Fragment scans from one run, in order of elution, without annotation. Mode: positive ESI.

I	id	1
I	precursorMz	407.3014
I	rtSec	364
peak_mz            relative abundance
59.0522            69
81.0709            169
97.0662            126
99.0811            462
115.0744           612
116.0795           63
117.0913           234
133.0893           58
157.0959           61
157.1219           1000
158.1265           162
175.1293           54

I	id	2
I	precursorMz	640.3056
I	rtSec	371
peak_mz            relative abundance
89.0610            39
102.0682           54
117.0920           25
124.0801           68
133.0862           110
145.0683           168
146.0941           68
147.0478           308
148.0488           41
177.1129           44
189.0947           103
191.0735           37
195.0515           37
225.0424           26
235.0989           21
281.0522           140
282.0521           52
283.0449           29
299.0627           1000
300.0626           299
301.0621           143
323.1009           45
325.0777           46
365.2000           33

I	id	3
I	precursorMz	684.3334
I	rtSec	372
peak_mz            relative abundance
89.0612            46
102.0694           36
124.0800           27
133.0866           111
145.0679           156
146.0953           29
147.0477           414
148.0513           30
149.0463           25
165.0566           32
177.1117           52
189.0957           62
191.0741           113
195.0524           34
235.1017           21
281.0531           191
282.0551           43
283.0499           33
299.0629           1000
300.0637           279
301.0625           192
302.0598           31
323.1003           43
325.0790           44
409.2290           33

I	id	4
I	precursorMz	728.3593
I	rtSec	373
peak_mz            relative abundance
89.0605            54
133.0871           112
145.0683           95
147.0478           327
148.0512           29
177.1132           53
189.0947           62
191.0733           104
235.1025           28
281.0521           141
282.0516           42
283.0506           21
299.0631           1000
300.0644           290
301.0597           132
302.0623           24
323.1000           48
325.0804           45
453.2538           39

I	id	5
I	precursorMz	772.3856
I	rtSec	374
peak_mz            relative abundance
89.0609            57
133.0860           123
145.0688           118
147.0471           316
148.0547           21
165.0569           39
177.1124           75
189.0942           58
191.0737           79
235.0998           38
281.0514           145
282.0511           30
299.0629           1000
300.0638           246
301.0611           142
302.0599           29
323.0985           46
325.0777           43
415.2596           20
737.3441           22

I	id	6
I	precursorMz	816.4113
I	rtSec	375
peak_mz            relative abundance
89.0607            75
95.0171            32
133.0864           172
145.0692           85
147.0473           267
148.0488           33
165.0585           24
177.1144           92
189.0928           46
191.0738           68
221.1384           24
235.1011           54
281.0521           150
282.0538           35
283.0523           22
299.0634           1000
300.0639           316
301.0635           168
323.0981           23
325.0786           60
541.3066           34
781.3661           43
813.5013           20
816.4032           46

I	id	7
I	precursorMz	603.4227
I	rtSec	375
peak_mz            relative abundance
83.0870            62
89.0405            72
89.0611            367
97.1030            72
102.0693           69
124.0814           166
133.0862           1000
134.0913           54
168.1102           63
177.1123           540
178.1183           71
184.1724           56
221.1337           87
265.1665           59
344.9890           60
371.2315           87
437.2336           139
459.2764           83
481.2596           62
503.3093           66
547.3411           76
591.3542           69
601.2354           97
601.3726           67
603.4155           106

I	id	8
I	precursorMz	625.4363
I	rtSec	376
peak_mz            relative abundance
393.9731           26
455.9885           21
475.9968           24
477.9927           44
540.0089           120
541.0109           24
558.0193           42
622.0318           1000
623.0352           247

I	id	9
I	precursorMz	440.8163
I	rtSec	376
peak_mz            relative abundance
89.0588            67
133.0836           64
145.0518           49
299.0614           80
437.1895           76
438.1996           1000
439.2070           218

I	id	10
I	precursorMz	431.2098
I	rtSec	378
peak_mz            relative abundance
91.0556            34
107.0867           227
111.0443           57
119.0868           1000
120.0897           74
129.0554           78
133.0660           440
134.0704           50
135.0815           794
136.0854           79
147.0663           45
281.1392           37
429.2850           48

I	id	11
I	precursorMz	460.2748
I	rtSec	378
peak_mz            relative abundance
58.0449            29
80.0562            31
89.0621            55
107.0873           138
111.0458           36
119.0865           1000
120.0895           108
121.0916           25
129.0559           57
133.0656           25
133.0888           61
135.0809           514
136.0845           110
142.0784           25
147.0646           39
177.1145           31
281.1384           54
415.2141           86
460.2794           48

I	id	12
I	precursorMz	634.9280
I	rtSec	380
peak_mz            relative abundance
73.0304            120
80.0568            224
87.0462            161
87.0625            93
89.0618            226
102.0692           655
109.0774           224
115.0778           65
116.0856           65
117.0926           378
124.0827           1000
129.0933           101
131.0907           329
133.0879           613
144.0776           65
146.0958           608
153.1039           130
157.1062           146
168.1090           178
172.1114           131
173.1199           116
175.1337           229
177.1150           312
190.1249           84
201.1306           89
221.1403           71
233.1783           153
313.1997           65

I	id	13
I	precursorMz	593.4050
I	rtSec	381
peak_mz            relative abundance
73.0313            115
80.0565            227
89.0616            224
102.0693           735
109.0774           107
117.0924           396
124.0830           1000
131.0903           156
133.0882           618
146.0958           690
153.1068           130
157.1058           247
168.1096           269
172.1113           147
175.1355           241
177.1156           370
179.1163           103
190.1235           138
194.1249           90
201.1335           124
212.1370           81
221.1443           93
233.1794           129
313.2021           141
371.2432           100
590.3706           181
590.8711           153
591.4181           232

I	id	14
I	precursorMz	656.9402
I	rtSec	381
peak_mz            relative abundance
73.0305            111
80.0567            171
87.0466            90
87.0653            99
89.0615            228
102.0691           722
109.0770           193
117.0930           457
124.0827           1000
129.0928           85
131.0900           299
133.0881           690
138.1002           88
146.0959           782
153.1041           185
157.1063           217
168.1091           270
172.1107           237
173.1217           114
175.1349           207
177.1147           363
190.1214           138
194.1236           110
201.1324           110
221.1404           163
233.1801           167
313.2035           153
653.4068           82

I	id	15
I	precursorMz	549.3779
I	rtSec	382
peak_mz            relative abundance
73.0304            269
80.0556            315
87.0461            179
89.0613            343
102.0693           939
117.0931           323
124.0823           1000
131.0904           171
133.0879           700
144.0787           106
146.0953           893
147.0491           136
157.1045           172
168.1082           376
172.1098           152
175.1352           280
177.1147           455
179.1187           103
190.1221           217
233.1772           189
255.1607           110
313.2031           136
546.3435           198
546.8386           142
547.2457           120
547.3464           175
547.3928           109
547.7532           109

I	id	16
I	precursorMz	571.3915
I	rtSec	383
peak_mz            relative abundance
73.0307            163
80.0566            244
87.0455            79
87.0640            74
89.0612            338
102.0694           769
109.0745           75
115.0778           96
117.0925           338
124.0821           1000
131.0916           120
133.0876           783
144.0786           98
146.0961           681
147.0497           86
157.1059           132
168.1086           166
172.1092           156
175.1337           186
177.1141           445
190.1213           155
221.1415           119
233.1756           127
313.2028           114
568.3517           149
568.8533           103
569.2581           176
569.7526           104

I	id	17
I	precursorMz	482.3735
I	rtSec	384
peak_mz            relative abundance
73.0295            218
80.0561            415
87.0444            130
89.0614            657
97.0658            111
99.0821            334
101.0629           115
101.0980           122
102.0685           580
109.0778           135
115.0765           408
117.0896           382
124.0806           483
131.0842           141
133.0869           822
146.0947           492
157.1240           1000
158.1251           187
175.1325           224
177.1143           319
190.1250           112
215.1689           140
313.2007           133
389.2513           109
445.2734           193
465.3599           153
480.3016           385
480.7973           284

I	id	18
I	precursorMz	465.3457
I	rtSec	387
peak_mz            relative abundance
79.0550            38
81.0709            113
89.0602            44
97.0668            60
99.0813            333
101.0975           33
102.0680           33
115.0762           622
116.0799           34
117.0897           84
133.0885           117
156.1382           30
157.1233           1000
158.1269           121
159.1334           39
215.1672           32
251.1846           32
462.2848           94
462.7856           62

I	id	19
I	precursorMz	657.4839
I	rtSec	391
peak_mz            relative abundance
59.0522            98
80.0577            87
87.0448            152
89.0608            453
99.0822            136
102.0681           337
103.0749           91
115.0750           87
117.0926           945
124.0825           453
129.0927           84
131.0922           126
133.0872           1000
134.0937           83
144.0777           90
146.0955           547
157.1051           111
168.1098           149
175.1331           560
176.1365           110
177.1144           759
178.1171           83
179.1165           96
190.1211           153
212.1315           92
221.1397           111
233.1765           260
459.2855           89

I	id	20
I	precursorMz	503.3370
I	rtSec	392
peak_mz            relative abundance
58.0435            98
73.0309            345
80.0563            364
87.0453            133
89.0607            519
90.0663            76
102.0685           830
109.0774           90
117.0917           261
124.0819           1000
131.0886           111
133.0863           933
145.0708           80
146.0949           689
157.1022           95
159.0982           91
168.1095           344
174.0859           139
175.0956           82
175.1318           116
177.1119           473
194.1068           188
221.1413           179
223.1306           123
252.1565           79
313.1975           96
331.2109           140
479.2952           95

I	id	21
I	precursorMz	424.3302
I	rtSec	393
peak_mz            relative abundance
59.0532            546
87.0462            224
89.0618            226
97.0267            183
99.0836            378
115.0741           427
117.0922           1000
124.0824           209
131.0038           156
140.0845           316
174.0990           175
175.1333           483
184.1109           170
194.1059           175
213.1012           189
329.1880           189
367.2071           162
371.2401           359

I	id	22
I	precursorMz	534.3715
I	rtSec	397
peak_mz            relative abundance
73.0307            279
80.0553            404
87.0448            245
87.0642            258
89.0605            413
102.0694           914
109.0774           236
117.0919           654
124.0814           1000
129.0924           205
131.0906           225
133.0871           720
146.0956           562
153.1040           161
157.1045           232
168.1040           202
172.1099           161
175.1345           387
177.1144           574
194.1187           172
221.1418           158
233.1741           264
240.2327           270
255.1570           159
313.2000           208
331.2127           251
531.3320           335
531.8307           250

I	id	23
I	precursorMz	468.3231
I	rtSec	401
peak_mz            relative abundance
73.0256            415
87.0451            397
89.0605            767
103.0744           390
109.0752           380
117.0893           732
124.0795           669
131.0848           300
133.0847           1000
144.0742           366
146.0912           453
166.0888           345
174.0880           662
177.1138           718
194.1202           293
199.0867           331
202.1013           376
255.1572           331
313.1970           345
314.1982           286
331.1980           352
393.1111           387
465.2779           634
465.7840           279

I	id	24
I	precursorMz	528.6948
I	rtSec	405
peak_mz            relative abundance
73.0303            174
80.0559            207
87.0458            111
89.0615            317
102.0688           781
115.0779           86
117.0936           217
124.0823           1000
133.0872           641
146.0954           905
157.1039           110
168.1083           462
173.1545           66
174.0921           78
175.1353           106
177.1138           440
186.1265           79
190.1223           264
193.1148           74
194.1112           80
212.1363           123
221.1426           89
225.0445           114
233.1790           90
313.1998           128
331.2146           83
389.2546           143
447.2980           106

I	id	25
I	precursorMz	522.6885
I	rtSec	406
peak_mz            relative abundance
58.0456            84
73.0302            179
80.0559            269
87.0460            116
89.0612            342
102.0696           501
115.0767           125
117.0922           195
124.0825           1000
131.0708           89
131.0882           69
133.0875           511
146.0953           741
155.0962           74
157.1055           73
157.1231           74
168.1090           303
175.1352           153
177.1141           293
190.1225           139
194.1102           70
221.1412           61
233.1801           64
313.2017           66
331.2117           113
371.2440           62
389.2541           169
447.3006           157

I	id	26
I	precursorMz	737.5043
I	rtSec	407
peak_mz            relative abundance
80.0563            17
87.0453            10
89.0613            22
102.0695           66
109.0778           14
117.0923           57
124.0824           108
129.0926           12
131.0897           30
133.0878           70
138.0992           10
146.0961           89
153.1033           25
157.1043           24
166.0924           14
168.1094           42
172.1106           11
173.1192           15
175.1357           38
177.1141           49
186.1238           14
190.1237           23
201.1310           13
212.1367           10
221.1416           25
233.1779           21
313.2064           16
737.5123           1000

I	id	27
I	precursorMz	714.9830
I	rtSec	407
peak_mz            relative abundance
80.0564            144
89.0614            296
102.0689           575
109.0775           211
117.0925           760
124.0828           1000
131.0900           272
133.0881           708
145.0697           120
146.0956           829
147.0484           240
153.1037           254
157.1047           276
168.1096           326
175.1346           516
177.1151           392
186.1255           133
190.1235           154
221.1406           132
225.0462           970
226.0451           180
233.1780           253
249.0831           333
251.0627           627
252.0623           155
295.0891           232
313.2014           132
355.0741           134

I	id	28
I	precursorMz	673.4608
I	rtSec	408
peak_mz            relative abundance
80.0569            163
87.0460            118
89.0624            146
102.0696           567
109.0771           142
117.0928           559
124.0823           1000
131.0912           211
133.0879           520
145.0696           175
146.0958           617
157.1056           282
168.1093           191
172.1110           132
175.1351           420
177.1138           322
186.1260           127
201.1292           129
225.0455           740
226.0455           145
233.1794           210
249.0813           254
251.0623           246
295.0901           124
313.2028           251
331.2142           127
389.2531           124
670.4255           194

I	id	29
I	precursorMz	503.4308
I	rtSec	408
peak_mz            relative abundance
236.1707           100
268.2669           1000
269.2702           210
503.4299           103

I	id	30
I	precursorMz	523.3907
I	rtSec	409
peak_mz            relative abundance
73.0298            60
79.0563            37
81.0731            85
87.0458            59
89.0615            111
97.0660            107
99.0820            404
102.0685           99
115.0768           568
116.0796           46
117.0929           236
124.0823           143
131.0739           39
133.0877           198
146.0961           91
157.1244           1000
158.1278           116
159.1009           43
159.1386           47
168.1088           71
175.1382           55
177.1146           100
215.1661           92
225.0443           100
299.0600           38
355.0721           80
389.2578           77
447.3043           56

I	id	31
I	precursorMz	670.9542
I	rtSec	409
peak_mz            relative abundance
80.0571            215
87.0461            178
89.0620            264
102.0692           665
109.0781           210
117.0922           534
124.0819           934
131.0905           419
133.0876           803
145.0695           1000
146.0951           782
147.0492           657
153.1044           227
157.1040           242
168.1092           344
175.1326           298
177.1149           428
189.0961           403
190.1231           153
191.0747           152
195.0515           259
233.1235           229
285.0121           137
299.0651           363
321.1787           379
355.0753           606
356.0766           254
357.0763           144

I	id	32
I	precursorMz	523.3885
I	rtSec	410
peak_mz            relative abundance
59.0521            34
73.0302            49
80.0555            29
81.0706            68
87.0463            27
89.0613            77
97.0666            53
99.0818            385
100.0847           44
102.0684           48
115.0766           528
116.0794           44
117.0917           161
124.0845           67
131.0713           23
131.0895           31
133.0869           102
146.0949           41
155.0985           31
157.1239           1000
158.1262           118
175.1333           46
177.1145           76
215.1661           31
221.1414           28
251.1889           25
519.8293           21
520.3333           33

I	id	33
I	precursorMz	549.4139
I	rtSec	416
peak_mz            relative abundance
124.0808           23
240.2330           1000
241.2364           176
310.1873           118
311.1898           29
549.4133           115

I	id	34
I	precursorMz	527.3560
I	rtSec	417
peak_mz            relative abundance
73.0293            252
80.0553            355
87.0453            112
89.0605            411
102.0685           732
117.0919           192
124.0811           1000
131.0891           72
133.0865           732
146.0944           719
153.1012           82
155.0914           93
157.1035           85
168.1079           316
174.0909           105
175.1326           153
177.1128           457
186.1213           75
190.1225           148
194.1064           153
221.1412           107
223.1268           103
233.1778           65
313.1973           93
331.2097           117
371.2407           75
389.2528           244
447.2922           249

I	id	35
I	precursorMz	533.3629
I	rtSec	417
peak_mz            relative abundance
73.0292            136
80.0555            184
87.0451            90
89.0604            110
102.0680           594
117.0917           231
124.0815           1000
133.0865           467
144.0782           61
146.0944           889
155.0965           61
157.1027           96
159.1000           62
168.1081           400
175.1342           151
177.1126           250
190.1205           266
212.1343           113
221.1399           66
233.1756           90
240.2359           151
255.1573           69
313.2014           104
331.2077           97
389.2532           224
447.2942           153
505.3341           68
531.3839           112

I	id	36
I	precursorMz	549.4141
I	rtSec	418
peak_mz            relative abundance
102.0684           31
124.0814           48
146.0939           33
240.2332           1000
241.2366           159
310.1879           106
311.1900           25
547.3823           23
549.4138           105

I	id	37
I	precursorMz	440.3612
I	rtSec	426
peak_mz            relative abundance
83.0869            70
85.1029            166
89.0608            1000
133.0860           961
134.0891           173
145.0685           70
147.0430           70
177.1126           305
178.1129           77
185.1903           117
195.1262           66
229.2210           186
239.1474           109
268.2661           94
283.1732           227
284.1838           99
423.3322           161

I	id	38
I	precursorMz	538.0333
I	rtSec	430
peak_mz            relative abundance
80.0560            179
87.0452            121
89.0610            200
102.0683           612
115.0764           78
117.0920           290
124.0814           1000
129.0904           68
131.0878           100
133.0870           430
146.0943           581
149.0871           80
157.1027           115
168.1077           318
173.1179           66
175.1337           231
177.1120           305
190.1206           183
194.1089           66
199.0949           69
233.1760           120
313.1985           123
331.2122           99
371.2409           70
389.2531           196
447.2963           254
448.2999           69
505.3408           128

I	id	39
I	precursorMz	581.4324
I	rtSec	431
peak_mz            relative abundance
81.0713            45
89.0621            40
97.0664            35
99.0815            398
100.0848           40
101.0981           39
102.0694           213
115.0766           349
117.0917           189
124.0815           253
133.0883           118
146.0956           224
155.0977           35
157.1238           1000
158.1285           129
168.1090           110
172.1074           35
175.1336           96
177.1139           110
190.1209           54
193.1098           42
212.1358           38
215.1661           58
233.1774           47
447.2978           65
505.3355           44
563.3906           43
578.8545           44

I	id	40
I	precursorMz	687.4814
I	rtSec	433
peak_mz            relative abundance
73.0311            71
80.0582            138
87.0478            78
89.0619            204
102.0699           643
109.0782           156
117.0935           420
124.0833           1000
129.0944           114
131.0905           247
133.0886           562
146.0972           803
153.1051           112
157.1059           188
168.1105           320
173.1203           112
175.1355           229
177.1161           356
186.1268           150
190.1249           166
191.1315           76
221.1422           89
233.1801           169
313.2055           135
331.2143           91
371.2490           99
389.2616           169
447.3017           136

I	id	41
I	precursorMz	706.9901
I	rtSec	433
peak_mz            relative abundance
73.0311            103
80.0573            141
87.0465            149
89.0623            218
102.0699           691
109.0771           254
116.0844           140
117.0936           532
124.0833           1000
129.0938           138
131.0917           380
133.0887           595
146.0967           766
153.1065           153
157.1065           239
168.1112           361
173.1211           163
175.1359           391
177.1157           375
186.1286           205
190.1238           160
221.1427           128
233.1810           212
313.2027           132
331.2187           160
389.2590           216
447.3035           125
705.4576           112

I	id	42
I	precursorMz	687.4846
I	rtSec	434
peak_mz            relative abundance
73.0321            151
80.0575            230
87.0471            135
89.0628            362
102.0708           826
109.0783           150
117.0943           501
124.0840           1000
129.0943           123
131.0914           227
133.0893           606
146.0976           938
153.1058           123
157.1067           303
168.1120           330
173.1227           132
175.1371           313
177.1171           372
179.1211           119
186.1268           194
190.1249           257
221.1446           146
233.1821           192
313.2066           145
331.2182           177
371.2498           133
389.2615           295
447.3076           199

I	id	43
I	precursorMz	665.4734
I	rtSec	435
peak_mz            relative abundance
73.0310            123
80.0581            232
87.0468            119
89.0632            176
102.0705           837
109.0777           208
117.0943           377
124.0843           1000
131.0913           241
133.0895           631
146.0980           809
153.1058           111
157.1063           212
168.1118           407
175.1373           287
177.1171           416
186.1284           169
190.1250           174
233.1808           180
313.2063           179
331.2185           131
389.2615           175
447.3062           165
505.3490           113
622.0469           212
662.0972           195
662.4362           206
663.4822           344

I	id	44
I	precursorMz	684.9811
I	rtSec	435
peak_mz            relative abundance
80.0577            270
87.0655            122
89.0629            278
102.0708           681
109.0789           309
117.0947           662
124.0847           1000
129.0945           124
131.0912           317
133.0896           660
146.0972           755
153.1061           178
157.1064           261
168.1125           291
173.1222           177
175.1380           469
177.1166           457
186.1303           227
190.1258           202
201.1343           122
221.1444           159
233.1801           169
313.2060           208
331.2190           174
371.2521           119
389.2626           291
447.3047           197
505.3504           124

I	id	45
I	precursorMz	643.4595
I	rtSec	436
peak_mz            relative abundance
73.0321            120
80.0572            211
87.0481            83
87.0651            74
89.0634            257
102.0710           619
109.0792           111
117.0948           408
124.0843           1000
131.0922           206
133.0899           483
146.0984           829
153.1062           131
157.1071           176
168.1122           351
173.1226           108
175.1379           227
177.1179           381
186.1305           140
190.1259           203
221.1454           77
233.1822           171
313.2096           138
331.2202           114
371.2497           87
389.2623           190
447.3070           168
505.3552           109

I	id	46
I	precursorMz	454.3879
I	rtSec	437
peak_mz            relative abundance
89.0632            1000
102.0721           450
105.0427           243
113.1364           542
117.0946           341
124.0842           384
133.0909           580
134.0927           187
145.0727           231
147.0497           249
155.0954           155
157.1598           875
161.1260           187
174.0989           271
175.1392           189
177.1185           269
194.1102           440
201.1903           183
202.1062           169
203.1157           253
223.1323           472
240.2400           562
245.2192           424
252.1541           349
267.0074           165
285.0175           255
287.0145           163
347.1846           173

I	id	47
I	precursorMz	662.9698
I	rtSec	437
peak_mz            relative abundance
80.0579            177
87.0477            141
89.0622            257
102.0711           667
109.0796           248
116.0861           165
117.0948           527
124.0846           1000
129.0942           119
131.0929           298
133.0909           680
146.0982           823
153.1057           146
157.1075           327
168.1129           323
173.1219           183
175.1382           394
177.1183           430
186.1298           201
190.1258           132
221.1475           120
233.1806           310
313.2088           166
331.2207           192
371.2490           112
389.2645           287
447.3060           203
661.4318           366

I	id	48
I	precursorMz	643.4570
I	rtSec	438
peak_mz            relative abundance
73.0321            149
80.0575            163
87.0471            188
89.0634            351
102.0711           870
109.0785           202
117.0943           700
124.0842           911
131.0929           243
133.0897           735
146.0980           1000
153.1071           116
157.1075           271
168.1124           415
173.1225           130
173.1591           286
175.1384           417
177.1175           611
186.1292           217
190.1259           249
233.1823           194
313.2082           276
331.2202           239
371.2500           145
389.2638           367
447.3045           313
505.3475           196
640.4236           147

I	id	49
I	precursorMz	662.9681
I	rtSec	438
peak_mz            relative abundance
80.0568            197
87.0673            168
89.0627            215
102.0707           733
109.0788           309
116.0850           180
117.0955           640
124.0843           1000
131.0921           368
133.0896           716
146.0982           609
153.1071           199
157.1077           348
168.1111           202
173.1220           258
175.1381           470
177.1177           510
186.1298           303
221.1475           154
233.1825           272
313.2086           291
331.2187           183
371.2469           216
389.2629           295
447.3045           361
505.3504           197
622.0498           162
661.4294           354

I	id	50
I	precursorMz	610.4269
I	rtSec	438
peak_mz            relative abundance
73.0313            141
80.0572            259
87.0485            135
89.0629            272
102.0714           698
109.0790           133
116.0860           96
117.0946           379
124.0845           1000
131.0919           235
133.0900           641
146.0978           774
153.1067           146
157.1074           132
168.1116           347
173.1231           125
175.1386           224
177.1165           449
190.1254           220
212.1408           111
221.1463           155
233.1818           120
313.2074           145
331.2178           152
371.2500           126
389.2640           229
447.3060           270
505.3509           223

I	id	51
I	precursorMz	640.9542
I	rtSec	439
peak_mz            relative abundance
73.0313            135
80.0577            181
87.0481            172
89.0629            470
102.0707           724
109.0790           278
117.0941           577
124.0842           1000
129.0945           147
131.0929           313
133.0899           667
146.0979           707
153.1056           230
157.1072           278
168.1126           364
173.1218           181
173.1580           199
175.1367           391
177.1169           465
186.1282           172
190.1245           222
233.1812           259
313.2078           234
331.2189           170
371.2516           143
389.2630           405
447.3069           274
505.3507           243

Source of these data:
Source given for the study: food metagenome
Mass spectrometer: maXis
Study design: Untargeted LC-MS/MS metabolomics of non-fermented liquid foods and beverages such as sauces, juices, milks and sodas, from the Global FoodOmics project. Samples are ethanol extracts of diverse food items, with blanks and a standard mix as controls.
Preparation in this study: Standard ethanol extraction of liquid foods; C18 reversed-phase UHPLC on a Bruker maXis Impact, positive polarity data-dependent MS/MS.
Extract: ethanol
Method: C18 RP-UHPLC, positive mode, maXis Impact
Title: GFOP - Food - Plate8 normalLQ
MassIVE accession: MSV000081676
